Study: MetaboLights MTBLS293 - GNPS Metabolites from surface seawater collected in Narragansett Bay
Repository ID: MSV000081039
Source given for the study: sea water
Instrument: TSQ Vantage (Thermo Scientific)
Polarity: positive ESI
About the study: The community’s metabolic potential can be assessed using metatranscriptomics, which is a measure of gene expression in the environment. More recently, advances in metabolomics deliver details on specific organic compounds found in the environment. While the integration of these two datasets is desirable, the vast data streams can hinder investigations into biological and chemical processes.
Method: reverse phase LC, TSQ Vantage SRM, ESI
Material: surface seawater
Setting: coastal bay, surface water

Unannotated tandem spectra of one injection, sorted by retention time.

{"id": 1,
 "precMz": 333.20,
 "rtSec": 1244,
 "moz": [315.21, 149.01, 333.35, 286.85, 297.01, 125.07, 271.24, 272.99, 277.25, 312.33, 256.15, 161.35, 288.37, 279.02, 265.23, 151.17, 210.22, 227.18, 181.18, 301.17, 261.62, 221.16, 229.20, 306.50, 305.11, 323.87, 135.04, 316.38],
 "intensity": [100, 49, 15, 14, 12, 12, 10, 10, 8, 8, 8, 7, 7, 7, 6, 6, 5, 5, 4, 4, 4, 4, 4, 3, 3, 3, 3, 3]}

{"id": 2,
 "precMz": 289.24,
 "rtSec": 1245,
 "moz": [271.31, 253.17, 247.60, 242.87, 221.00, 217.22, 248.11, 247.07, 205.31, 228.66, 289.10, 215.25, 127.22, 145.05, 268.47, 175.23, 150.81, 216.57, 183.22, 219.23, 209.43, 190.93, 262.62, 130.95, 230.41, 211.19, 203.26, 229.31],
 "intensity": [100, 51, 41, 38, 31, 31, 30, 27, 23, 23, 18, 18, 16, 15, 15, 15, 15, 13, 13, 13, 12, 12, 11, 11, 11, 11, 10, 10]}

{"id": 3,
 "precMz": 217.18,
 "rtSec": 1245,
 "moz": [217.06, 198.99, 185.09, 175.79, 175.04, 127.04, 156.96, 104.87, 159.02, 72.95, 145.05, 142.91, 129.38, 161.23, 208.14, 108.98, 165.18, 172.17, 189.12, 133.02, 207.64, 146.98, 199.76, 149.11, 103.78, 135.03, 131.93, 204.96],
 "intensity": [100, 75, 56, 44, 37, 33, 21, 20, 14, 12, 10, 10, 10, 9, 9, 9, 8, 8, 8, 8, 8, 7, 7, 7, 6, 6, 5, 4]}

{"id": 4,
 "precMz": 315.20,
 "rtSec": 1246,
 "moz": [297.14, 241.09, 269.43, 315.19, 278.88, 274.17, 213.10, 259.02, 210.99, 255.19, 261.23, 119.14, 195.20, 216.96, 199.12, 187.06, 185.19, 251.32, 145.17, 175.17, 285.27, 157.01, 287.24, 225.24, 159.95, 133.14, 97.15, 271.04],
 "intensity": [100, 45, 18, 18, 17, 16, 15, 15, 13, 12, 12, 12, 11, 10, 8, 8, 8, 7, 7, 7, 7, 6, 5, 5, 5, 5, 4, 4]}

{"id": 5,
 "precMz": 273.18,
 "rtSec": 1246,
 "moz": [227.93, 255.26, 213.08, 245.00, 273.14, 215.17, 237.10, 132.89, 199.25, 231.93, 167.16, 229.04, 217.32, 242.94, 195.12, 173.29, 184.89, 158.99, 147.08, 226.11, 181.11, 252.03, 142.99, 189.17, 171.33, 241.31, 81.12, 144.98],
 "intensity": [100, 65, 29, 26, 22, 19, 19, 17, 13, 12, 10, 9, 8, 8, 7, 6, 5, 5, 5, 5, 5, 5, 4, 4, 4, 4, 4, 3]}

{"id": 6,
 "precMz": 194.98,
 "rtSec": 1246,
 "moz": [165.97, 153.90, 134.90, 177.06, 167.06, 179.14, 179.97, 57.95, 138.03, 153.06, 174.69, 195.18, 88.91, 183.36, 175.96, 171.88, 107.02, 150.83, 182.64, 132.99, 120.83],
 "intensity": [100, 87, 51, 18, 15, 14, 7, 7, 7, 6, 6, 5, 5, 4, 3, 3, 3, 3, 3, 2, 2]}

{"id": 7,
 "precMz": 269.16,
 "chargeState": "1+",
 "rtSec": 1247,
 "moz": [106.92, 107.92, 252.15, 225.91, 238.20, 228.31, 130.16, 156.01, 210.23, 240.54, 230.23, 188.10],
 "intensity": [100, 69, 32, 8, 7, 6, 5, 4, 3, 3, 3, 2]}

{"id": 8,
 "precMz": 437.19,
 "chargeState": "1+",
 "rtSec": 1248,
 "moz": [391.12, 303.10, 392.10, 437.05, 419.08, 265.41, 373.40, 377.08, 349.45, 340.33, 139.14, 339.46, 374.35, 297.22, 395.80, 304.26, 357.40, 159.20, 136.99, 401.36, 251.12, 398.95, 140.95, 321.20, 383.19, 405.19, 326.22, 282.55],
 "intensity": [100, 76, 44, 43, 24, 16, 11, 11, 10, 10, 9, 8, 7, 7, 6, 5, 5, 4, 4, 3, 3, 3, 3, 3, 3, 3, 2, 2]}

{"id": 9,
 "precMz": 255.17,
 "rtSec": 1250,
 "moz": [237.13, 87.93, 211.07, 196.98, 213.12, 199.02, 195.09, 212.20, 185.10, 255.11, 97.02, 201.29, 240.21, 159.18, 135.00, 119.04, 218.99, 214.21, 227.08, 108.96, 123.04, 140.89, 145.05, 157.20, 133.08, 209.21, 143.21, 169.11],
 "intensity": [100, 62, 52, 37, 19, 17, 12, 11, 8, 7, 6, 6, 5, 5, 5, 4, 4, 4, 4, 4, 3, 3, 3, 3, 2, 2, 2, 2]}

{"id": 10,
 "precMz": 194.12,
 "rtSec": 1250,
 "moz": [166.10, 152.90, 134.94, 194.03, 179.11, 57.93, 173.50, 152.01, 176.13, 151.11, 120.91],
 "intensity": [100, 73, 39, 30, 20, 10, 9, 6, 5, 2, 2]}

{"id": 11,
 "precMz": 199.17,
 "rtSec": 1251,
 "moz": [110.99, 199.12, 157.87, 180.96, 68.88, 97.97, 157.04, 83.06, 121.07, 97.01, 84.06, 182.34, 143.06, 111.82, 171.14, 114.07, 96.08, 108.10, 163.12, 100.94, 78.91, 130.99, 107.04],
 "intensity": [100, 79, 27, 11, 9, 9, 6, 6, 5, 5, 4, 4, 4, 3, 3, 3, 3, 3, 3, 2, 2, 2, 2]}

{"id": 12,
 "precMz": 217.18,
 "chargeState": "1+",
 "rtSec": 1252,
 "moz": [176.84, 200.10, 135.93, 197.50, 175.88, 111.97, 190.13, 186.17, 145.08, 196.40, 111.15, 206.50, 158.27, 177.47, 175.07, 201.07, 162.21, 87.95, 149.01, 156.25, 129.01, 107.99, 100.03, 128.16, 172.92, 188.91, 185.04, 174.20],
 "intensity": [100, 77, 48, 40, 32, 29, 28, 26, 25, 23, 21, 19, 17, 16, 14, 13, 13, 12, 10, 10, 9, 9, 7, 7, 6, 6, 5, 5]}

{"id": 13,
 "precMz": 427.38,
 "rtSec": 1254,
 "moz": [268.98, 287.04, 409.07, 128.98, 381.22, 239.47, 333.14, 263.11, 373.17, 251.14, 369.05, 268.44, 327.25, 371.17, 361.27, 398.89, 316.25, 410.16, 131.07, 277.12, 377.41, 395.25, 427.68, 148.20, 280.04, 200.79, 279.25],
 "intensity": [100, 47, 39, 15, 11, 7, 6, 5, 5, 5, 4, 4, 4, 4, 4, 4, 3, 3, 3, 3, 3, 3, 3, 2, 2, 2, 2]}

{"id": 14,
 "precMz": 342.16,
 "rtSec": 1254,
 "moz": [301.01, 342.43, 297.21, 324.19, 323.23, 318.57, 274.23, 306.19, 204.38, 212.98, 233.36, 174.91, 279.26, 198.15, 187.12, 167.95, 191.24, 157.07, 293.15, 327.32, 208.92, 272.23, 218.95, 161.12, 258.46, 183.04, 261.01, 134.24],
 "intensity": [100, 95, 33, 29, 21, 11, 10, 10, 8, 7, 7, 7, 7, 7, 7, 6, 6, 6, 6, 6, 5, 5, 4, 4, 3, 3, 3, 3]}

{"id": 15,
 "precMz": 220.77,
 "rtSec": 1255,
 "moz": [161.05, 179.11, 133.02, 203.14, 175.10, 185.10, 200.26, 144.93, 201.98, 163.07, 204.30, 134.87, 159.13, 119.12, 193.31, 177.03, 164.86, 150.99, 147.13, 104.99, 199.51, 217.47, 152.94],
 "intensity": [100, 20, 19, 18, 13, 11, 10, 9, 8, 8, 6, 5, 5, 4, 4, 3, 3, 3, 3, 2, 2, 2, 2]}

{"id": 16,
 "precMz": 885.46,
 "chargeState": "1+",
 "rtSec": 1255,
 "moz": [885.17, 867.52, 583.29, 885.80, 551.41, 550.89, 666.83, 539.53, 826.75],
 "intensity": [100, 17, 12, 10, 8, 5, 3, 2, 1]}

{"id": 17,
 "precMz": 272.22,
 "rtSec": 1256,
 "moz": [255.01, 226.94, 272.07, 225.95, 230.93, 228.02, 254.07, 244.07, 240.14, 108.05, 99.89, 237.20, 216.23, 241.25, 230.20, 233.76, 202.83, 127.95, 174.07, 258.19, 173.08, 212.92, 94.04, 214.05, 113.04, 194.87, 235.72],
 "intensity": [100, 95, 50, 35, 29, 24, 16, 11, 7, 5, 4, 4, 4, 4, 3, 3, 3, 3, 3, 3, 3, 2, 2, 2, 2, 2, 2]}

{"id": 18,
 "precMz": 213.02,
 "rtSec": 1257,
 "moz": [195.19, 166.78, 212.99, 170.02, 118.99, 94.06, 185.07, 194.16, 157.15, 171.83, 130.21, 177.10, 87.99, 94.89, 171.20, 84.95, 96.91, 163.29, 180.88, 200.64, 135.20, 197.26, 198.30, 90.93, 130.94, 169.14, 76.84, 196.23],
 "intensity": [100, 93, 59, 45, 35, 28, 19, 18, 17, 16, 14, 13, 12, 11, 11, 11, 9, 8, 7, 6, 6, 6, 6, 5, 5, 4, 4, 4]}

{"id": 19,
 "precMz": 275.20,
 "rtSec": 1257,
 "moz": [257.08, 239.20, 150.94, 173.11, 215.17, 229.09, 159.20, 230.12, 175.22, 169.11, 147.06, 193.04, 145.12, 157.18, 183.28, 149.11, 197.25, 275.17, 233.04, 140.95, 200.84, 247.24, 106.97, 181.07, 203.13, 81.13, 246.10, 166.73],
 "intensity": [100, 84, 56, 44, 41, 41, 25, 23, 16, 13, 13, 13, 12, 11, 11, 11, 10, 10, 9, 8, 8, 7, 7, 7, 7, 6, 6, 5]}

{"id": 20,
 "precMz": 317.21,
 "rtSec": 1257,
 "moz": [299.23, 317.29, 281.14, 253.10, 187.23, 274.99, 271.20, 189.11, 131.18, 289.21, 263.36, 273.05, 201.06, 261.13, 164.99, 197.06, 211.01, 231.23, 259.97, 139.31, 204.97, 172.94, 259.05, 145.20, 137.23, 245.26, 275.93, 117.00],
 "intensity": [100, 25, 17, 12, 11, 11, 11, 10, 9, 7, 7, 6, 5, 5, 5, 5, 5, 4, 4, 4, 4, 4, 4, 3, 3, 3, 3, 3]}

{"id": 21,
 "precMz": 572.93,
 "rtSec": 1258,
 "moz": [319.02, 555.05, 316.92, 318.05, 537.15, 513.42, 255.27, 491.50, 447.18, 422.73, 438.67, 540.41, 406.35, 527.57, 554.46, 531.51, 273.28, 365.13, 527.06, 189.00, 518.20, 462.50, 366.01, 556.36, 359.75],
 "intensity": [100, 21, 14, 11, 8, 7, 6, 6, 6, 5, 5, 5, 5, 5, 5, 4, 4, 3, 3, 3, 3, 2, 2, 2, 2]}

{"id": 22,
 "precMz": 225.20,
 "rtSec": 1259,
 "moz": [100.07, 225.17, 183.82, 207.10, 178.96, 183.09, 189.06, 151.08, 99.51, 146.95, 211.01, 93.13, 165.16, 197.22, 148.45, 204.50, 162.98, 208.31, 155.08, 140.81, 142.92, 109.86, 144.87, 185.26, 109.17, 122.81, 157.21, 176.92],
 "intensity": [100, 76, 68, 34, 24, 17, 14, 12, 11, 11, 10, 9, 9, 9, 9, 9, 8, 7, 7, 6, 6, 6, 6, 5, 5, 5, 5, 5]}

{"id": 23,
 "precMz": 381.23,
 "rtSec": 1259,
 "moz": [363.11, 381.16, 172.96, 339.78, 325.16, 354.11, 261.28, 335.17, 292.89, 223.36, 213.39, 263.25, 214.02, 331.41, 345.24, 251.12, 280.33, 208.83, 151.34, 270.12, 322.00, 142.99, 364.08, 365.29, 317.20, 145.24, 211.15, 320.42],
 "intensity": [100, 77, 36, 33, 33, 20, 17, 17, 15, 15, 14, 14, 13, 13, 11, 11, 11, 10, 10, 9, 9, 9, 8, 8, 8, 8, 7, 7]}

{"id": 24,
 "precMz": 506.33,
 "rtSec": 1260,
 "moz": [489.18, 447.42, 453.19, 487.59, 460.70, 357.76, 327.58, 424.12, 471.39, 474.25, 437.96, 381.19, 309.11, 486.28, 245.12, 461.28, 320.03, 460.04, 367.70, 470.11, 300.21, 235.44, 185.03, 326.92, 309.92, 470.83, 218.17, 462.67],
 "intensity": [100, 70, 49, 48, 38, 27, 22, 21, 21, 18, 16, 16, 16, 15, 14, 10, 10, 10, 10, 10, 9, 8, 7, 5, 4, 4, 3, 3]}

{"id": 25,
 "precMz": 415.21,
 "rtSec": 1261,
 "moz": [369.06, 119.05, 279.20, 415.38, 396.96, 398.02, 295.06, 379.24, 301.09, 409.38, 372.60, 126.99, 332.39, 287.15, 213.09, 326.98, 261.16, 347.72, 140.76, 235.11, 293.25, 208.84, 383.35, 304.91, 342.28, 284.45, 256.29, 346.99],
 "intensity": [100, 99, 77, 58, 51, 38, 37, 35, 32, 31, 22, 20, 18, 16, 15, 15, 15, 15, 14, 14, 14, 13, 13, 11, 11, 10, 9, 9]}

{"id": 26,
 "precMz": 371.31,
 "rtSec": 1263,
 "moz": [259.05, 353.01, 146.91, 128.92, 241.06, 330.07, 313.02, 339.16, 325.11, 225.20, 233.29, 371.38, 327.23, 344.17, 335.24, 353.53, 212.10, 314.84, 240.53, 192.92, 347.95, 298.93, 343.32, 291.15, 236.87, 231.28, 321.26, 217.29],
 "intensity": [100, 42, 40, 39, 23, 23, 22, 20, 16, 16, 16, 14, 13, 12, 9, 9, 8, 8, 8, 8, 8, 7, 7, 6, 6, 5, 5, 5]}

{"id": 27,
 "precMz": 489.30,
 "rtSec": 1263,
 "moz": [471.18, 457.30, 480.77, 409.46, 304.08, 474.41, 372.00, 371.43, 472.24, 327.14, 453.04, 359.12, 382.94, 403.22, 183.03, 285.37, 372.83, 235.83, 405.17, 316.83],
 "intensity": [100, 98, 91, 76, 59, 59, 59, 51, 44, 37, 36, 25, 18, 18, 13, 12, 7, 6, 6, 5]}

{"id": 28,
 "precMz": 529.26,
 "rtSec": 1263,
 "moz": [387.09, 471.20, 511.24, 201.22, 465.22, 510.45, 512.39, 191.28, 355.38, 303.27, 483.37, 435.08, 238.92, 457.42, 278.75, 151.42],
 "intensity": [100, 93, 85, 65, 60, 40, 37, 27, 22, 20, 17, 12, 10, 9, 5, 5]}

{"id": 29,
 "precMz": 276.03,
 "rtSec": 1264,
 "moz": [235.01, 215.07, 276.13, 258.03, 239.44, 169.98, 257.08, 231.93, 205.21, 255.03, 187.18, 247.15, 234.22, 169.08, 197.04, 144.17, 232.96, 199.10, 207.18, 170.65, 195.11, 246.06, 176.25, 92.61, 228.99, 173.15, 181.03, 216.91],
 "intensity": [100, 35, 34, 32, 24, 17, 15, 14, 14, 13, 13, 12, 10, 10, 10, 9, 9, 9, 8, 8, 8, 7, 7, 7, 7, 6, 6, 6]}

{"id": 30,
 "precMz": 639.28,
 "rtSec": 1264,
 "moz": [620.98, 564.54, 620.18, 615.80, 271.67, 507.35, 291.03, 539.32, 331.98, 416.09, 552.70, 222.78, 365.28, 394.16, 603.03, 319.37, 418.46, 492.69, 595.89, 383.25, 519.42],
 "intensity": [100, 44, 37, 37, 32, 26, 22, 19, 16, 15, 11, 10, 10, 10, 6, 6, 5, 5, 5, 3, 3]}
